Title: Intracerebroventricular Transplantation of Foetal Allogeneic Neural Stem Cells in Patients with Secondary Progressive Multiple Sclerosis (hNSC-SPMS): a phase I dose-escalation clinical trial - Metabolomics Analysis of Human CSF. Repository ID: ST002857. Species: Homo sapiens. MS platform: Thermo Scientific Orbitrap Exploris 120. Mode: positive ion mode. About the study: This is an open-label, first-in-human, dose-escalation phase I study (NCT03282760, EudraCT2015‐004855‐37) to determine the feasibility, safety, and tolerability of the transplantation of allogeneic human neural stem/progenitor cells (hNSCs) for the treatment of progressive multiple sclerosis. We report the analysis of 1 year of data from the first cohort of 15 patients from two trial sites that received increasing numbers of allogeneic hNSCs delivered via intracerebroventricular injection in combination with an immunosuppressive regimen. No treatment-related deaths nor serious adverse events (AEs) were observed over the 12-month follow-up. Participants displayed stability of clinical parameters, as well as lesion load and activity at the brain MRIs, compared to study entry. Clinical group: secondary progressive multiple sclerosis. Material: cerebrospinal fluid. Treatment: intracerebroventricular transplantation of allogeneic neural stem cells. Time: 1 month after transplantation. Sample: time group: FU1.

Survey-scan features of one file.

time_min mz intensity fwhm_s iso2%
3.81 77.5004 1.6e5 2 -
3.81 286.8920 6.4e5 2 -
3.81 119.5281 6.3e5 2 -
3.81 167.9864 6.3e5 2 -
3.81 101.5090 6.1e5 2 -
3.81 142.9591 5.7e5 3 -
3.81 200.9957 5.3e5 4 -
3.81 175.4918 5.1e5 4 -
3.81 271.9166 5.0e5 2 -
3.81 185.9969 4.7e5 2 -
3.81 183.9823 4.3e5 3 -
3.81 112.5167 4.2e5 2 -
3.81 120.0256 4.1e5 2 -
3.81 91.0086 3.7e5 2 -
3.81 78.9990 3.1e5 3 -
3.81 314.8498 3.1e5 2 -
3.81 157.9885 2.9e5 2 -
3.81 303.9041 2.7e5 1 -
3.81 147.9705 2.4e5 4 -
3.81 234.6336 2.4e5 4 -
3.81 158.9724 2.3e5 2 -
3.81 131.0232 2.2e5 2 -
3.81 208.0152 2.2e5 1 -
3.81 169.0060 2.1e5 2 -
3.81 252.4600 2.1e5 2 -
3.81 249.9573 2.0e5 4 -
3.81 107.5175 1.8e5 5 -
3.81 433.8191 1.8e5 2 -
3.81 340.9057 1.7e5 1 -
3.81 235.1321 1.6e5 1 -
3.81 69.4943 1.2e5 2 -
3.81 522.1188 1.2e5 3 -
3.82 114.9643 7.0e5 5 -
3.82 158.9861 7.0e5 3 -
3.82 326.9202 6.9e5 4 -
3.82 173.9817 6.7e5 2 -
3.82 248.1476 6.5e5 2 -
3.82 434.8072 6.0e5 2 -
3.82 336.9099 5.8e5 2 -
3.82 188.0004 5.7e5 4 -
3.82 213.9463 5.4e5 2 -
3.82 169.9773 5.3e5 2 -
3.82 107.0200 5.1e5 3 -
3.82 295.8832 4.0e5 2 -
3.82 143.9809 3.9e5 2 -
3.82 157.9739 3.9e5 4 -
3.82 333.0475 3.8e5 4 -
3.82 359.8189 3.7e5 2 -
3.82 201.9910 3.6e5 5 -
3.82 133.0330 3.2e5 2 -
3.82 143.9968 2.6e5 2 -
3.82 177.9814 2.6e5 3 -
3.82 154.4857 2.5e5 2 -
3.82 484.2681 2.5e5 2 -
3.82 163.4910 2.4e5 2 -
3.82 234.4595 2.4e5 2 -
3.82 128.9509 2.2e5 3 -
3.82 421.7716 2.2e5 2 -
3.82 196.9936 2.1e5 4 -
3.82 133.9747 2.0e5 3 -
3.82 95.0029 1.8e5 2 -
3.82 312.9432 1.7e5 2 -
3.82 399.7643 1.5e5 2 -
3.82 334.0466 1.5e5 4 -
3.82 259.8943 1.5e5 2 -
3.82 121.0234 1.3e5 2 -
3.82 164.9922 1.2e5 2 -
3.82 434.3056 5.9e5 2 -
3.82 175.9805 5.6e5 2 -
3.82 104.5072 5.4e5 3 -
3.82 129.5357 5.0e5 4 -
3.82 203.0218 4.4e5 3 -
3.82 122.9639 4.3e5 3 -
3.82 407.8197 3.5e5 3 -
3.82 172.9775 3.3e5 4 -
3.82 153.9485 3.1e5 2 -
3.82 594.1584 2.9e5 18 -
3.82 96.9609 2.7e5 2 -
3.82 67.9959 2.6e5 5 -
3.82 100.9320 2.4e5 3 -
3.82 300.5556 2.2e5 2 -
3.82 297.8801 2.2e5 2 -
3.82 206.0179 2.1e5 3 -
3.82 279.9002 1.7e5 2 -
3.82 197.0007 1.7e5 2 -
3.82 166.0041 1.6e5 4 -
3.82 299.8790 1.5e5 2 -
3.82 155.9746 1.4e5 6 -
3.82 261.8897 1.4e5 4 -
3.82 272.9024 1.3e5 2 -
3.82 142.9557 1.3e5 4 -
3.82 231.9584 1.0e5 3 -
3.82 168.4837 9.7e4 2 -
3.83 105.5201 6.9e5 4 -
3.83 302.9162 6.6e5 4 -
3.83 172.0055 6.2e5 4 -
3.83 119.0295 5.9e5 2 -
3.83 97.9689 5.0e5 3 -
3.83 137.0375 4.6e5 3 -
3.83 139.0410 4.6e5 4 -
3.83 119.5230 4.5e5 4 -
3.83 151.9497 4.3e5 2 -
3.83 117.5301 3.8e5 5 -
3.83 246.8626 3.8e5 3 -
3.83 338.9065 3.3e5 2 -
3.83 161.9952 2.9e5 3 -
3.83 131.0217 2.7e5 5 -
3.83 77.0012 2.4e5 4 -
3.83 313.9289 2.4e5 4 -
3.83 108.0152 2.3e5 3 -
3.83 288.8889 2.3e5 2 -
3.83 300.9206 2.2e5 2 -
3.83 130.9583 2.1e5 2 -
3.83 92.0061 2.0e5 3 -
3.83 119.5155 2.0e5 4 -
3.83 222.0325 1.9e5 4 -
3.83 212.9486 1.9e5 2 -
3.83 70.0126 1.9e5 4 -
3.83 591.0694 1.9e5 4 -
3.83 78.5005 1.8e5 4 -
3.83 118.0165 1.8e5 4 -
3.83 249.5928 1.5e5 5 -
3.83 224.9918 1.5e5 6 -
3.83 115.5174 1.5e5 3 -
3.83 702.2140 1.3e5 9 -
3.83 665.0883 1.1e5 3 -
3.83 95.5019 6.1e5 2 -
3.83 296.0380 5.4e5 5 -
3.83 119.5138 4.6e5 2 -
3.83 105.0164 4.2e5 5 -
3.83 125.5356 3.7e5 4 -
3.83 140.9513 3.7e5 4 -
3.83 168.9987 3.3e5 4 -
3.83 254.6453 3.2e5 2 -
3.83 150.9958 2.9e5 7 -
3.83 96.0110 2.3e5 4 -
3.83 96.5150 2.3e5 6 -
3.83 193.5040 2.2e5 3 -
3.83 129.9791 2.1e5 3 -
3.83 115.5163 2.0e5 2 -
3.83 127.9722 2.0e5 4 -
3.83 114.5186 1.9e5 4 -
3.83 113.0294 1.8e5 4 -
3.83 313.8937 1.7e5 2 -
3.83 175.4802 1.7e5 5 -
3.83 91.0277 1.6e5 4 -
3.83 150.9881 1.6e5 3 -
3.83 133.0313 1.5e5 2 -
3.83 290.9130 1.4e5 4 -
3.83 405.8244 1.3e5 4 -
3.83 270.1062 1.2e5 2 -
3.83 137.9875 7.0e5 4 -
3.83 125.5296 5.5e5 3 -
3.83 98.0161 4.3e5 1 -
3.83 261.4652 3.8e5 3 -
3.83 165.9829 3.1e5 5 -
3.83 72.9372 2.6e5 2 -
3.83 251.9346 2.5e5 4 -
3.83 191.0012 2.0e5 5 -
3.83 333.5476 2.0e5 4 -
3.83 101.0102 1.6e5 4 -
3.83 121.9580 1.5e5 3 -
3.83 135.3420 1.2e5 2 -
3.84 300.0552 3.2e5 5 -
3.84 117.0244 2.7e5 3 -
3.84 249.9390 2.5e5 6 -
3.84 117.0262 2.4e5 4 -
3.84 172.9906 1.9e5 3 -
3.84 338.3420 1.5e5 8 -
3.84 115.5271 1.4e5 2 -
3.84 190.0714 1.4e5 11 -
3.84 168.9760 1.4e5 2 -
3.84 273.0970 8.9e4 3 -
3.84 161.4943 3.1e5 3 -
3.84 140.0413 1.8e5 3 -
3.84 169.9969 1.2e5 2 -
3.84 631.1927 9.1e4 3 -
3.85 108.0231 5.1e5 5 -
3.85 181.9959 3.6e5 5 -
3.85 98.0163 2.7e5 4 -
3.85 154.9788 2.2e5 2 -
3.85 297.0368 1.8e5 6 -
3.85 318.9077 1.1e5 2 -
3.85 119.5174 1.1e5 4 -
3.85 373.1047 8.4e4 2 -
3.85 178.9907 6.6e5 6 -
3.85 125.9643 3.0e5 5 -
3.85 166.9907 2.9e5 4 -
3.85 224.9885 2.7e5 6 -
3.85 330.1629 1.5e5 2 -
3.85 411.0939 1.2e5 3 -
3.86 150.0142 3.3e5 13 -
3.86 143.9590 2.8e5 2 -
3.86 239.2370 2.6e5 7 -
3.86 96.9610 1.7e5 3 -
3.86 138.9801 1.3e5 2 -
3.86 103.9556 9.9e4 2 -
3.86 272.2301 8.9e4 2 -
3.86 138.4800 3.4e5 4 -
3.87 173.0301 5.3e5 10 -
